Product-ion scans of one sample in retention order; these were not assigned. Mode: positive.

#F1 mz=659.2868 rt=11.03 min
strong (>30%): 659.285
medium (5-30%): 126.060 133.085 339.042 582.238
weak (<5%): 132.093 161.133 163.116 168.070 186.071 189.088 230.784 248.204 275.917 278.052 331.114 338.028 355.065 391.165 395.101 395.767 400.962 477.241 583.246 584.238 611.865 637.321 643.878

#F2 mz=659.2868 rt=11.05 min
strong (>30%): 659.287
medium (5-30%): 639.309
weak (<5%): 204.084 262.075 321.161 324.036 337.016 338.025 393.077 395.084 491.374 525.181 526.176 527.183 528.190 528.336 581.238 582.247 583.247 584.259 637.295 638.315 640.318 645.226 647.430 656.151 657.241 657.484

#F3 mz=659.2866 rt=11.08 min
strong (>30%): 659.287
weak (<5%): 161.947 239.041 295.122 337.026 338.033 339.030 391.170 392.179 393.083 394.088 395.087 469.112 493.797 525.173 526.183 527.199 528.162 581.246 582.244 583.248 584.239 585.281 591.440 637.303 638.316 639.311 640.311

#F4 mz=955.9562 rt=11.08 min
strong (>30%): 581.245 637.303 638.306
medium (5-30%): 162.031 189.162 204.098 233.231 287.207 319.234 321.147 322.167 324.122 337.023 393.085 525.172 526.188 531.691 539.592 581.439 582.249 622.331 637.411 639.314 659.287 689.815 766.278 951.606 952.606

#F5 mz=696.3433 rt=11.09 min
strong (>30%): 581.240 637.304 659.286
medium (5-30%): 93.073 147.116 337.022 338.019 393.084 525.181 526.188 582.243 583.239 638.304 677.299
weak (<5%): 296.117 353.889 586.537

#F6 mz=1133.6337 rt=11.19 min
strong (>30%): 162.079 518.496 519.493 536.502 537.507 598.143 1133.633
medium (5-30%): 164.090 165.167 189.088 247.243 261.036 262.059 262.822 264.265 294.278 327.816 520.503 528.725 538.502 538.688 540.517 599.139 704.721 778.519 954.554 955.538 956.554

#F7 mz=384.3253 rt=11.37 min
strong (>30%): 384.327
medium (5-30%): 99.931 111.039 118.026 127.093 132.049 132.995 135.053 135.118 148.039 158.021 175.997 183.118 201.169 203.063 210.228 226.036 234.161 254.879 258.799 271.129 275.920 281.964 283.874 313.134 323.313 340.845 382.311

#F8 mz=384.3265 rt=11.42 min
strong (>30%): 384.329
medium (5-30%): 81.075 99.059 109.101 115.961 131.956 146.047 158.902 161.993 176.057 178.915 210.998 219.039 225.018 234.883 237.033 241.076 281.991 289.100 291.200 305.893 310.844 341.844 345.346 378.086 382.327

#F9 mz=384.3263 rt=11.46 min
strong (>30%): 384.328
medium (5-30%): 74.042 86.098 95.051 104.052 119.085 121.096 133.023 145.047 165.003 192.869 204.869 208.143 213.873 217.049 220.897 231.098 234.024 265.007 285.088 346.166 381.325 382.323 382.354

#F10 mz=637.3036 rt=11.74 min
strong (>30%): 449.145 637.304
medium (5-30%): 84.062 120.085 152.040 159.083 189.156 194.854 216.855 234.021 239.050 242.204 260.994 269.132 271.209 337.027 369.177 370.178 393.081 393.113 403.785 411.787 450.164 581.242 582.259 634.687
weak (<5%): 215.146 257.119

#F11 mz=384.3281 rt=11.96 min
strong (>30%): 384.328
medium (5-30%): 87.045 111.041 117.965 131.058 132.107 145.105 149.054 160.972 180.945 198.146 201.999 227.150 230.887 236.006 254.058 275.904 276.899 326.320 344.329 347.277 351.792 357.955 364.318 369.303 374.333 382.332 382.397

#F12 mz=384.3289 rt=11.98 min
strong (>30%): 384.327
medium (5-30%): 102.025 116.972 117.028 119.978 191.065 193.057 200.110 203.056 216.083 286.069 382.332
weak (<5%): 74.040 113.066 128.032 134.107 141.085 145.055 161.005 184.887 203.093 203.990 223.996 224.088 228.999 243.164 257.862 259.173

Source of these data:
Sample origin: Solanum tuberosum
MS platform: maXis Impact
This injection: treatment: Baked; strain: All Red; flesh color: Red; material: potato tuber; method: C18 reversed-phase, positive polarity, maXis Impact
Study: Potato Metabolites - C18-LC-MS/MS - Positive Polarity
